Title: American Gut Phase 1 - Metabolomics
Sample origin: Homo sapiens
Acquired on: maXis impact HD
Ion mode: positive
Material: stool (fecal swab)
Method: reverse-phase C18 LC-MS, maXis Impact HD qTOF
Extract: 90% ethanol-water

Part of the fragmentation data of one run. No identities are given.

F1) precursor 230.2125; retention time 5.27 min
 mass/charge       Height
-------------------------
     167.068            6
     202.215           36
     204.887            6
     209.148            6
     212.200           11
     213.191           11
     230.214          100

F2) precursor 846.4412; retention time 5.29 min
 mass/charge       Height
-------------------------
     119.086           73
     120.089            6
     135.079           35
     147.066            7
     281.140           18
     282.144            7
     415.212          100
     416.215           31
     417.224            4
     432.239           42
     433.240            9
     437.194           81
     438.195            6

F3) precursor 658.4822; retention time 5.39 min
 mass/charge       Height
-------------------------
     117.092          100
     118.095           28
     135.099           10
     173.124           10
     175.132           52
     233.176           42
     234.193           19
     235.166           12
     291.219           13
     343.127           17
     377.269           14
     383.180           11
     407.294           25
     654.898           10

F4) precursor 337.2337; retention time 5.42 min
 mass/charge       Height
-------------------------
     105.033            5
     120.091            7
     123.078            6
     137.094            5
     172.086            5
     185.127            6
     191.108            6
     282.005            9
     301.228            6
     320.176            6
     321.263            6
     324.787            7
     335.219          100
     337.232           49

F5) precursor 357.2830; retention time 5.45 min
 mass/charge       Height
-------------------------
     130.088           88
     145.107           56
     161.129          100
     167.080           58
     169.164           74
     192.071           56
     199.123           62
     226.058           58
     248.182           56
     260.147           58
     270.191           60
     282.166           62
     333.193           74
     355.165           62

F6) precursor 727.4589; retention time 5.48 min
 mass/charge       Height
-------------------------
     335.221           77
     336.225           28
     337.236           10
     357.273            5
     415.281          100
     416.290           19
     417.296            6
     433.296           12

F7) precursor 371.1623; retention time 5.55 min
 mass/charge       Height
-------------------------
      92.059           15
     111.003           10
     137.096           11
     145.100           14
     163.122           12
     233.193           11
     277.173           15
     294.237           11
     329.036           10
     340.237           15
     346.211           11
     353.744           18
     358.011           10
     371.162          100

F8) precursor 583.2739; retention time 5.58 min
 mass/charge       Height
-------------------------
     131.086           14
     158.124            9
     159.110           11
     289.183            8
     321.020            8
     461.243            8
     463.219            9
     521.264            8
     522.271           10
     523.264           17
     564.353            8
     580.291            9
     581.292           37
     583.281          100

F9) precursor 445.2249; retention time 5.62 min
 mass/charge       Height
-------------------------
     202.965           50
     220.976          100
     315.086           22
     333.102           36
     383.148           15
     383.766           14
     401.168           46
     402.167           18
     411.182           15
     419.182           46
     420.180           16
     437.188           42
     442.195           27
     445.228           17

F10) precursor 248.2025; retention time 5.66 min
 mass/charge       Height
-------------------------
     105.070           69
     106.071            3
     122.098           47
     124.085           12
     127.110            8
     144.136            4
     189.116            4
     204.096            3
     206.143            8
     242.246            4
     248.199          100

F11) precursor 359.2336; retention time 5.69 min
 mass/charge       Height
-------------------------
     130.064           12
     132.060            6
     132.081            6
     146.062           20
     147.061           10
     159.090           49
     170.060            7
     188.071          100
     189.074           13
     205.098           62
     206.100           13
     357.250            8
     357.305            7
     359.232           29

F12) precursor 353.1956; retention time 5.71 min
 mass/charge       Height
-------------------------
      84.078            6
     113.962            7
     121.067            8
     151.107            7
     153.125            5
     175.131            7
     188.018            6
     211.134            6
     240.142            7
     293.177           19
     308.722            6
     317.208            6
     331.308            8
     353.196          100

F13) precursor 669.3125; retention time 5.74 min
 mass/charge       Height
-------------------------
     113.062           14
     190.124           18
     251.132           16
     256.970           17
     371.160           59
     372.169           44
     377.233           13
     471.138           14
     481.251           13
     609.276           24
     666.356           17
     667.328           56
     667.380           20
     669.320          100

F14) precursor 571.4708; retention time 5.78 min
 mass/charge       Height
-------------------------
      86.097           13
     132.104           38
     166.099           12
     177.119           13
     190.119           12
     191.125            9
     286.238          100
     287.242           29
     288.250           17
     318.684            9
     393.335            9
     417.795            9
     474.355           14
     569.313            9

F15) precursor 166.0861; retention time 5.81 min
 mass/charge       Height
-------------------------
      83.061            9
     103.055            8
     107.060           10
     120.079          100
     124.085           31
     125.074           11
     125.983            5
     144.000            9
     149.055            9

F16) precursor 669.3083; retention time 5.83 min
 mass/charge       Height
-------------------------
      89.058            4
     117.069            5
     143.087            5
     227.182           17
     235.819            5
     409.268            4
     430.244            4
     489.245            9
     549.269            8
     609.295           17
     610.296            9
     611.292            4
     667.333           10
     669.303          100

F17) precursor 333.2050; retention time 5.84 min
 mass/charge       Height
-------------------------
      95.085            5
     183.177            5
     198.161            5
     227.179            5
     256.242            5
     256.952            5
     290.219            4
     313.309            5
     331.063            4
     333.202          100

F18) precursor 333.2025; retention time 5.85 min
 mass/charge       Height
-------------------------
     133.101            4
     139.149            8
     151.147            5
     167.099            5
     169.119            5
     201.150            5
     227.207            4
     257.173            5
     277.865            5
     280.239            7
     294.275            5
     295.211            8
     331.186            7
     333.205          100

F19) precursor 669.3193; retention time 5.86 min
 mass/charge       Height
-------------------------
     131.035            4
     172.126            5
     215.098            5
     227.178           16
     305.291            4
     371.160            4
     489.241            6
     549.260            9
     609.289           19
     666.429            4
     666.488            4
     667.085            5
     667.322           11
     669.311          100

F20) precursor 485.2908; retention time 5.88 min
 mass/charge       Height
-------------------------
      84.090            4
     156.018            4
     313.275          100
     314.276           17
     315.279           12
     340.321            4
     419.171           14
     437.189           13
     442.198            8

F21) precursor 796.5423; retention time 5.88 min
 mass/charge       Height
-------------------------
      87.041            8
     124.084           10
     313.275           11
     319.139            8
     330.078            8
     351.133           11
     423.256            7
     449.193            9
     454.290           19
     467.297            8
     693.450            8
     780.112           10
     793.810            8
     796.549          100

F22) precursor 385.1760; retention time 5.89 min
 mass/charge       Height
-------------------------
     129.103           13
     137.132            6
     143.090            7
     145.102            8
     171.012            7
     173.005           11
     179.140            8
     195.056            6
     217.134            8
     228.202            9
     353.891           10
     360.236            7
     370.283            6
     385.179          100

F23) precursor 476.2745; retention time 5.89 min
 mass/charge       Height
-------------------------
     120.972            8
     164.136            8
     168.109            9
     171.968            7
     175.141            9
     313.275           37
     346.199           10
     353.269           12
     415.221           24
     433.233           91
     434.234           13
     450.167           10
     456.778           10
     476.277          100

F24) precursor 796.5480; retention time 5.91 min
 mass/charge       Height
-------------------------
     207.101            3
     436.282            4
     438.216            3
     454.295           26
     476.283            5
     520.721            4
     653.416            4
     693.496            4
     697.599            4
     729.512            3
     763.375            3
     792.599            5
     793.588            4
     796.550          100

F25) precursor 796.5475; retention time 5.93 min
 mass/charge       Height
-------------------------
      89.060            5
     155.098            5
     225.049            5
     293.099            5
     313.275           12
     365.804            5
     433.227            6
     454.299           19
     455.302            7
     467.202            9
     616.350            7
     617.332            6
     792.967            5
     796.541          100

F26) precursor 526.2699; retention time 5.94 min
 mass/charge       Height
-------------------------
     133.084           17
     135.116            7
     203.181           18
     217.002            7
     285.183           18
     345.208           24
     371.232            9
     403.227            7
     405.224           52
     406.227            9
     465.246           50
     466.246           22
     511.380           10
     526.269          100

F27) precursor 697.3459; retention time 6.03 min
 mass/charge       Height
-------------------------
     133.088           28
     153.131           12
     173.132           14
     515.300           13
     577.312           24
     629.909           17
     637.326           24
     638.321           13
     639.333           16
     643.249           12
     665.400           13
     695.352           39
     695.409           32
     697.342          100

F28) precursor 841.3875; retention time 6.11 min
 mass/charge       Height
-------------------------
     131.087           15
     145.102           13
     261.158           12
     279.217           13
     400.261           17
     421.245           14
     541.272           20
     601.299           27
     721.359           18
     779.407           13
     781.361           31
     837.479           16
     839.411           17
     841.381          100

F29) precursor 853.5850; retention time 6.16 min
 mass/charge       Height
-------------------------
     117.092            2
     166.090            2
     171.011            2
     171.110            2
     212.130            2
     343.223            2
     539.349            2
     793.355            2
     801.500            2
     821.136            2
     849.624            3
     851.526            3
     851.754            2
     853.586          100

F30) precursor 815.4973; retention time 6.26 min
 mass/charge       Height
-------------------------
      89.059           14
     133.086           17
     144.078            6
     177.110            7
     221.141            5
     247.206           10
     248.212            4
     291.233            6
     407.204            4
     495.255            4
     811.545            7
     813.012           53
     813.510           49
     815.490          100

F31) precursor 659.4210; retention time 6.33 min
 mass/charge       Height
-------------------------
      89.059           68
     121.065           31
     133.085           86
     155.100           24
     177.112           33
     247.207           27
     291.233           22
     647.928           23
     650.402           28
     650.909           21
     656.439           30
     656.947           28
     657.442           26
     659.424          100

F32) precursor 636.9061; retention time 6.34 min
 mass/charge       Height
-------------------------
      85.102           12
      87.046           10
      89.059           45
     133.085           22
     146.095            9
     177.111           20
     221.139           11
     247.204           14
     265.162           10
     579.322           10
     628.390           30
     634.439           12
     634.928           10
     636.905          100

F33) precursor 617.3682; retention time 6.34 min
 mass/charge       Height
-------------------------
      89.060           12
     133.087           20
     245.936           10
     289.942           10
     331.951           13
     351.962           10
     393.970           15
     455.989           11
     477.991           17
     540.006           22
     558.016           12
     614.896           27
     615.392           21
     617.371          100

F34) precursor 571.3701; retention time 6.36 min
 mass/charge       Height
-------------------------
      85.100           37
      89.059           64
     133.087          100
     155.102           26
     165.090           22
     177.112           30
     227.200           22
     247.207           28
     291.232           29
     499.291           23
     562.354           26
     562.859           25
     563.348           24
     571.372           73

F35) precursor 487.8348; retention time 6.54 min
 mass/charge       Height
-------------------------
      83.085           28
      89.061           79
     117.091           37
     124.081           17
     133.085          100
     144.075           21
     188.100           19
     189.100           19
     210.119           17
     276.159           26
     395.229           23
     479.324           35
     479.824           24
     485.351           20

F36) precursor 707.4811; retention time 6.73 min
 mass/charge       Height
-------------------------
      81.070           47
      89.062           35
     133.088           65
     166.085           40
     175.095           40
     184.073          100
     201.134           40
     258.059           43
     353.763           36
     390.223           35
     546.347           41
     704.472           36
     705.085           43
     705.447           55

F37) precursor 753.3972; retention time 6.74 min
 mass/charge       Height
-------------------------
      89.057           10
     138.090           10
     325.271           10
     453.300           11
     573.345           10
     631.394           15
     633.358           12
     634.364            9
     693.389           24
     694.390           12
     743.390           13
     751.424           32
     751.522           70
     753.405          100

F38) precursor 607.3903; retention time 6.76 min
 mass/charge       Height
-------------------------
      89.060           84
     101.092           34
     126.089           33
     133.084           54
     189.111           32
     221.137           45
     232.127           35
     285.273           32
     549.037           33
     551.339           38
     587.406           30
     596.894           32
     604.903           77
     605.402          100

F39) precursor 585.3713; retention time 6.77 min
 mass/charge       Height
-------------------------
      89.061           10
     133.065            5
     133.085           16
     144.078            8
     177.110            9
     221.135           13
     345.241            6
     574.380            9
     582.333           16
     582.435            8
     582.863            8
     582.904           14
     583.387           15
     585.377          100

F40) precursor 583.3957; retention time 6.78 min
 mass/charge       Height
-------------------------
      87.042            7
      89.058           11
     133.086           11
     177.112           14
     188.099            7
     232.129           10
     401.272           14
     461.284           29
     521.309           24
     522.314           11
     574.368            8
     574.880           11
     581.329          100
     583.399           24

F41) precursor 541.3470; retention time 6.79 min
 mass/charge       Height
-------------------------
      89.061            6
     133.088           14
     155.100            7
     166.092            7
     177.114           13
     221.136           10
     254.141            7
     439.257            7
     530.358           17
     530.862           10
     538.865           13
     539.332            7
     539.366            8
     541.349          100

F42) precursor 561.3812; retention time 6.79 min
 mass/charge       Height
-------------------------
      89.060           31
     133.061           27
     133.088           47
     166.090           31
     177.109           36
     210.120           35
     230.158           21
     259.258           25
     279.211           23
     330.230           25
     499.331           35
     541.382           19
     552.375          100
     552.877           46

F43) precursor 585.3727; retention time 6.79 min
 mass/charge       Height
-------------------------
      89.060           19
     175.101           16
     210.116           13
     273.701            9
     279.710           10
     463.290           11
     521.297            9
     522.304            9
     582.331           41
     583.094           12
     583.333           21
     583.404           10
     583.718           10
     585.375          100

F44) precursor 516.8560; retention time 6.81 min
 mass/charge       Height
-------------------------
      85.100           18
      87.045           17
      89.058           63
     133.088          100
     144.078           21
     177.111           57
     188.100           27
     221.141           19
     276.160           23
     417.238           23
     508.343           44
     508.846           25
     509.351           15
     516.854           21

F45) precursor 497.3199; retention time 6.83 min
 mass/charge       Height
-------------------------
     127.149            3
     133.086           10
     166.090            7
     177.111            6
     279.205            4
     298.172            4
     395.233            6
     395.725            4
     435.271            6
     486.320            5
     486.842            7
     494.846            4
     495.298           13
     497.320          100

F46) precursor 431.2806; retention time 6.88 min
 mass/charge       Height
-------------------------
      89.061           15
      90.068            3
     133.087           13
     166.088            3
     177.113            3
     186.120            3
     188.108            5
     239.154            2
     249.226            3
     265.168            3
     353.240            3
     374.231            3
     377.201            3
     431.281          100

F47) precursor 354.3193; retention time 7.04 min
 mass/charge       Height
-------------------------
      95.018           12
     152.881           16
     155.125           12
     187.119           13
     240.183           11
     272.876           12
     295.286           16
     311.273           11
     314.290           19
     331.302          100
     332.310           38
     333.288           15
     352.318           20
     354.320           40

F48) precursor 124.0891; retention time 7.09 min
 mass/charge       Height
-------------------------
      83.060            9
      95.059            6
     124.088          100

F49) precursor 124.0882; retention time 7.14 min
 mass/charge       Height
-------------------------
      84.044            6
     107.060            4
     124.086          100

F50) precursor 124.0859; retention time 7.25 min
 mass/charge       Height
-------------------------
      83.056            3
      84.053            4
     113.972            6
     124.086          100

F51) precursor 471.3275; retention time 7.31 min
 mass/charge       Height
-------------------------
     178.123            3
     194.939            2
     217.956            2
     275.199            2
     296.201            2
     354.976            2
     359.998            3
     394.336            3
     413.319            7
     455.250            2
     468.316            2
     469.224            2
     469.324            3
     471.327          100

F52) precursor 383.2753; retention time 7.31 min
 mass/charge       Height
-------------------------
      87.046            3
      95.088            5
     117.076            5
     137.136            5
     174.130            3
     177.018            3
     269.977            4
     345.263            6
     365.292            3
     381.186            3
     381.330           13
     383.280          100

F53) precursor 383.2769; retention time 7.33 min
 mass/charge       Height
-------------------------
      87.043            6
     105.066            4
     109.065            5
     109.099            6
     114.054            7
     137.141            8
     191.070            6
     233.187            4
     242.095            6
     283.210            7
     323.174            5
     336.333            4
     340.273            6
     383.279          100

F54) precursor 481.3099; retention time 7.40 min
 mass/charge       Height
-------------------------
      89.059            8
      95.085            6
     117.088            5
     133.085            9
     188.140            5
     283.213            4
     283.262           23
     284.265            9
     341.308            5
     457.826            6
     476.352            6
     478.340            6
     479.348            5
     481.308          100

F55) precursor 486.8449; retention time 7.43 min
 mass/charge       Height
-------------------------
      89.060          100
     133.085           36
     155.099           28
     166.089           28
     177.114           59
     188.104           64
     210.117           48
     221.135           25
     232.134           21
     243.738           25
     478.330           78
     478.833           37
     481.262           32
     486.850           23

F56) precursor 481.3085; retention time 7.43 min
 mass/charge       Height
-------------------------
      89.061            5
     133.084            9
     166.090           17
     217.099            4
     232.127            4
     265.166            6
     283.263           13
     284.266            4
     333.187            5
     334.180            4
     362.217            4
     475.841            3
     479.318            5
     481.311          100

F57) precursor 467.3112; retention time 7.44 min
 mass/charge       Height
-------------------------
      89.058           11
     133.086            8
     134.088            3
     166.090            3
     177.115            7
     188.070            2
     205.101            4
     210.118            6
     211.241            2
     351.707            2
     456.325            4
     456.819            3
     457.318            2
     467.309          100

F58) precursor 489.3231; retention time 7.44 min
 mass/charge       Height
-------------------------
      85.104            5
      89.060           11
     124.080            4
     133.085            4
     141.052            4
     177.111            4
     188.103           10
     232.129            4
     262.161            3
     373.217            7
     478.333           10
     486.852            4
     487.351            5
     489.322          100

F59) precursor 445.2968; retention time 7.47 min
 mass/charge       Height
-------------------------
      83.085            6
      87.042            5
      87.081            7
     102.070            6
     117.088            6
     133.085            9
     144.079            5
     155.101            8
     177.113            6
     283.269            5
     318.188            7
     443.298           11
     443.332            6
     445.297          100

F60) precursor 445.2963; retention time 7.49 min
 mass/charge       Height
-------------------------
      97.097           10
     118.086            9
     133.089            9
     155.099           10
     166.089            9
     173.135            7
     181.165            8
     188.097           19
     385.778           10
     429.380            9
     443.291            8
     443.334           12
     443.371            9
     445.298          100

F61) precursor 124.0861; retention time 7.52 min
 mass/charge       Height
-------------------------
      82.065            2
      83.059            4
     124.088          100

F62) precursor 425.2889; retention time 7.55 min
 mass/charge       Height
-------------------------
      98.985            2
     133.084            3
     183.023            2
     195.015            3
     195.101            2
     195.178            4
     255.182            3
     279.230            2
     308.990            3
     367.244            2
     408.326            2
     425.283          100

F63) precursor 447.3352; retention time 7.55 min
 mass/charge       Height
-------------------------
      89.058            7
      98.984           15
     115.071            7
     163.089            7
     179.181            7
     183.174           16
     185.011            5
     209.100            7
     277.217            6
     283.263          100
     284.266           32
     289.163            7
     371.292           10
     410.995            5

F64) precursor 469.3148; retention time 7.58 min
 mass/charge       Height
-------------------------
      98.981            3
     136.118            3
     187.037            3
     188.166            4
     205.094            4
     205.197            3
     275.200            3
     293.211            7
     414.289            3
     451.335            4
     466.536            9
     467.051            4
     467.260            4
     469.317          100

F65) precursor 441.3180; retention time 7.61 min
 mass/charge       Height
-------------------------
      79.054            5
      87.044            3
     122.032            4
     167.110            4
     168.014            3
     177.127            3
     186.212            3
     234.156            3
     261.259            3
     296.226            3
     379.359            3
     438.793            3
     439.204            5
     441.318          100

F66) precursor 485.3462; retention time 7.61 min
 mass/charge       Height
-------------------------
     125.091            4
     133.086            4
     139.025            6
     159.126            6
     205.092            4
     256.255            6
     280.200            5
     319.863            4
     443.285            5
     444.263            5
     468.364            5
     482.282            4
     483.371           11
     485.347          100

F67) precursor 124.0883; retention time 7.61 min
 mass/charge       Height
-------------------------
      81.326            3
      83.059            6
     124.087          100

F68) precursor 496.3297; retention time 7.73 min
 mass/charge       Height
-------------------------
      89.058            7
     117.094            7
     133.089            6
     144.074            8
     144.102            5
     166.090            6
     184.930            5
     268.786            7
     298.164            5
     345.819            5
     493.802            7
     494.359            5
     494.567           20
     496.333          100

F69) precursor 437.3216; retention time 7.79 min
 mass/charge       Height
-------------------------
      98.984          100
     135.114            6
     201.100            5
     241.920            6
     293.200            5
     379.088            4
     419.370            5
     434.819            4
     435.301            6
     435.794            5
     437.325           33

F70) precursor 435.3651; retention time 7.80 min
 mass/charge       Height
-------------------------
      98.984          100
     124.042            5
     125.135            8
     152.010            7
     164.986            5
     208.012            6
     271.838            7
     283.284            7
     285.170            6
     297.277            5
     303.137            5
     322.220            5
     412.855            6
     433.300           15

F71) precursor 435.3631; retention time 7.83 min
 mass/charge       Height
-------------------------
      85.044            8
      98.984          100
     109.101            7
     116.993           13
     120.988            5
     179.005            6
     239.143            5
     255.211            8
     267.173            5
     283.269            4
     353.160            5
     392.349            7
     420.333            5
     433.308            7

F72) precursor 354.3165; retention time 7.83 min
 mass/charge       Height
-------------------------
      75.016           10
      77.005           11
     131.091            7
     159.120            6
     184.078            7
     285.726            8
     295.297            9
     313.296           47
     314.312            7
     331.269            7
     331.305          100
     332.306           47
     337.331            8
     354.319           72

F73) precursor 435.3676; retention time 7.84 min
 mass/charge       Height
-------------------------
      98.984          100
     116.999           15
     121.067           10
     133.101            7
     151.011           12
     195.998            9
     198.997            8
     227.206           10
     239.104            8
     266.246           10
     349.289            7
     377.260            8
     391.352            7
     411.284            8

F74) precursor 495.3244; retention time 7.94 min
 mass/charge       Height
-------------------------
      89.059           11
      98.982            7
     111.075            5
     133.089            8
     155.100            4
     177.115           11
     211.130            3
     221.138            4
     246.138            4
     267.179            4
     311.297           51
     312.295            6
     493.771            4
     495.322          100

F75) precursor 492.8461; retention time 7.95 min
 mass/charge       Height
-------------------------
      94.132           24
      95.082           11
      98.983           23
     109.099           23
     130.089           14
     146.096           11
     212.203           12
     221.146           14
     282.214           13
     311.295          100
     312.301           38
     345.812           12
     473.386           13
     490.355           22

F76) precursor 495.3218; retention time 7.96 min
 mass/charge       Height
-------------------------
      89.057            8
      98.983            5
     133.085            5
     177.113            4
     199.132            3
     241.157            3
     267.192            2
     311.298           28
     312.294            4
     313.305            2
     353.796            2
     414.803            2
     427.734            2
     495.327          100

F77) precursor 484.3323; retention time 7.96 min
 mass/charge       Height
-------------------------
      97.102           12
     133.085           13
     191.125           12
     249.264           14
     269.120           12
     272.196           12
     296.230           11
     311.293          100
     312.301           66
     313.301           13
     444.243           13
     448.871           17
     481.346           20
     481.548           12

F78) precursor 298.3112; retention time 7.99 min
 mass/charge       Height
-------------------------
      84.082            3
     111.079            4
     121.831            6
     147.122            5
     165.117            3
     254.288            3
     256.171            4
     256.265           24
     256.308            5
     259.110            4
     279.234            3
     282.243            5
     296.288            7
     298.313          100

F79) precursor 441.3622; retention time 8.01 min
 mass/charge       Height
-------------------------
     109.100           40
     145.959           33
     187.120           31
     205.154           44
     217.155           36
     247.206           24
     261.190           67
     261.253           39
     312.296           28
     340.063           44
     400.362           25
     435.029           33
     438.500          100
     438.695           27

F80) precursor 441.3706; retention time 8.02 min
 mass/charge       Height
-------------------------
     123.111            9
     135.079            8
     179.931            8
     241.071            7
     261.904            8
     283.247            7
     283.274            7
     304.008            9
     308.337            8
     311.302            8
     361.181            6
     365.872            9
     423.393            7
     441.365          100

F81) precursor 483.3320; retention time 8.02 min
 mass/charge       Height
-------------------------
      87.046            7
     196.975            4
     198.008            4
     266.988            7
     274.836            7
     283.276            5
     416.157            5
     440.893            5
     464.511            5
     465.431            6
     481.374            4
     483.331          100

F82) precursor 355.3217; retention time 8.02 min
 mass/charge       Height
-------------------------
      75.026           28
      77.003           29
      95.016           14
      99.062           21
     113.077           21
     117.071           13
     131.091           18
     145.101           21
     156.094           13
     295.277           18
     313.287           31
     331.306          100
     332.302           22
     355.321           18

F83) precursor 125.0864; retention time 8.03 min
 mass/charge       Height
-------------------------
     124.087          100
     124.113            2
     125.047            2
     125.067            5
     125.088           11

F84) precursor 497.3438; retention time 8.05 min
 mass/charge       Height
-------------------------
      89.057            2
     131.101            2
     159.137            2
     214.181            2
     228.090            2
     231.038            2
     290.201            2
     303.874            3
     439.337            3
     485.890            2
     494.530            5
     494.566           12
     495.565            6
     497.344          100

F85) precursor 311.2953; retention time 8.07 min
 mass/charge       Height
-------------------------
      88.074            6
      99.080            7
     103.054            5
     139.109            5
     142.958            7
     194.201            5
     219.906            5
     309.319            6
     311.299          100

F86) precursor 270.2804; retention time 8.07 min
 mass/charge       Height
-------------------------
      91.056            6
     270.279          100

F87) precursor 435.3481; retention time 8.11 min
 mass/charge       Height
-------------------------
      98.984          100
     116.995           14
     135.118            7
     187.105           11
     194.996           21
     213.002           12
     214.993            8
     229.002            7
     247.009            9
     283.267            6
     375.248            9
     433.287            5

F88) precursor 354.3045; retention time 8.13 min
 mass/charge       Height
-------------------------
      77.005           11
      95.016           13
      97.098           11
     117.073           30
     129.077           13
     131.087           32
     147.088           14
     149.105           19
     295.280           15
     313.289           19
     314.297           11
     331.302          100
     332.307           25
     335.651           11

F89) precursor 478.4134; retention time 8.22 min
 mass/charge       Height
-------------------------
      89.059            4
      98.985           19
     118.998            4
     196.126            5
     207.197            4
     237.252            5
     265.174            4
     311.295          100
     312.303           23
     313.298           11
     420.234            5
     461.404            7
     462.390            6
     476.411            5

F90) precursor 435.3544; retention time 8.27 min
 mass/charge       Height
-------------------------
      98.985          100
     179.004           13
     194.981            5
     196.975            7
     198.998            6
     211.983            5
     213.007            5
     214.015            4
     267.100            7
     267.171           20
     369.179            5
     433.316            9

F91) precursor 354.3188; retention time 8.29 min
 mass/charge       Height
-------------------------
      75.022            7
      77.004           17
      97.100           11
     111.068            6
     117.071           10
     131.091           16
     313.295           20
     331.302          100
     332.091            6
     332.303            9
     338.339            9
     352.357            7
     352.411            6
     354.317           48
